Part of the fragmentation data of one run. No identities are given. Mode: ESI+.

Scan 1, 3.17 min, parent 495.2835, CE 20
strong (>30%): 436.2368 291.1511 235.0965

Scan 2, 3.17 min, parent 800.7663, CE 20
strong (>30%): 436.2351 147.1010 145.1224 133.0861 103.0764 89.0605 87.0808
medium (5-30%): 191.1287 177.1136 101.0593

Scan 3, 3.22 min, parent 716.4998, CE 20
strong (>30%): 147.1018 133.0860 103.0758 89.0604
medium (5-30%): 436.2340 191.1269 177.1115 131.1058 101.0604 87.0814

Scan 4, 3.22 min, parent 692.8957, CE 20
strong (>30%): 191.1292 133.0864 103.0755 89.0604
medium (5-30%): 690.4814 205.1445 177.1122 159.1367 147.1021 101.0975 101.0609 87.0811

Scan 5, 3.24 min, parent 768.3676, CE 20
strong (>30%): 333.1447
medium (5-30%): 437.2392 436.2357 334.1483 191.1268 177.1121 147.1018 133.0865 103.0756 89.0601
weak (<5%): 145.1228

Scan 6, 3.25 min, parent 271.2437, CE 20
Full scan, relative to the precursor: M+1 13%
strong (>30%): 271.2420 95.0856

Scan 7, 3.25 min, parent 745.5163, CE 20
strong (>30%): 333.1436 147.1024 133.0856 103.0760 89.0606
medium (5-30%): 583.2560 315.1329 205.1432 191.1286 177.1130 129.0917 101.0967 101.0603 87.0803 73.0649

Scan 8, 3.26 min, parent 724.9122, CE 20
strong (>30%): 333.1466 133.0864 103.0751 89.0597
medium (5-30%): 191.1273 177.1119 161.1171 147.1018 117.0914 101.0970 101.0596 87.0804 85.0646

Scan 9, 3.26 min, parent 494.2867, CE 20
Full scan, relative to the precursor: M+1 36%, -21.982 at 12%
strong (>30%): 494.2904 436.2367 291.1494 235.0973

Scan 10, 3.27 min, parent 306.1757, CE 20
strong (>30%): 207.0909 113.0593

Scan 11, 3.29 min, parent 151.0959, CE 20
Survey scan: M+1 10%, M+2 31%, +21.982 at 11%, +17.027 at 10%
strong (>30%): 89.0604

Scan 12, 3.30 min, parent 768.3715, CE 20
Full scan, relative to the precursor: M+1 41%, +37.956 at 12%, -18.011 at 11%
strong (>30%): 333.1452
medium (5-30%): 436.2356 334.1481 89.0602
weak (<5%): 133.0861 103.0760

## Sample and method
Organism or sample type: Homo sapiens
Instrument: Bruker Impact II QqTOF
Method: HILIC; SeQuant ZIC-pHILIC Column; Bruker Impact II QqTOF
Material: serum
Clinical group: compensated NAFLD-related cirrhosis
Sample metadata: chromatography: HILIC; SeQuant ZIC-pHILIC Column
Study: Cirrhosis-related metabolomics study
